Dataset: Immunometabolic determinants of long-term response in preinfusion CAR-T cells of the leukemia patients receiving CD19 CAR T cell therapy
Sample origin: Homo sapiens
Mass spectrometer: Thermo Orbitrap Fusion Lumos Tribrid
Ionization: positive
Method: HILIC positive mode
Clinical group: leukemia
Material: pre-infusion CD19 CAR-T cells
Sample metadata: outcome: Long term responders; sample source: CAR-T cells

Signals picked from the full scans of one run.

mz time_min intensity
680.479 0.89 1.3e5
300.202 0.89 1.0e5
234.185 0.89 1.0e5
182.165 0.89 9.5e4
209.154 0.90 6.6e5
694.520 0.90 5.6e5
208.170 0.90 4.9e5
350.327 0.90 4.7e5
198.185 0.90 4.1e5
376.260 0.90 4.1e5
333.300 0.90 3.5e5
191.143 0.90 3.0e5
310.311 0.90 2.8e5
753.063 0.90 2.7e5
173.132 0.90 2.5e5
706.452 0.90 2.2e5
168.978 0.90 2.0e5
163.148 0.90 1.8e5
251.185 0.90 1.5e5
288.181 0.90 1.5e5
131.085 0.90 1.3e5
360.238 0.90 1.2e5
578.437 0.91 9.1e5
636.479 0.91 8.1e5
607.458 0.91 7.7e5
665.500 0.91 6.2e5
549.416 0.91 5.0e5
259.169 0.91 3.8e5
282.279 0.91 3.2e5
508.457 0.91 3.1e5
225.149 0.91 2.6e5
736.447 0.91 2.5e5
336.311 0.91 2.0e5
408.369 0.91 1.7e5
447.347 0.91 1.4e5
253.180 0.91 1.4e5
254.212 0.91 1.4e5
269.165 0.91 1.3e5
251.128 0.91 1.3e5
257.127 0.91 1.3e5
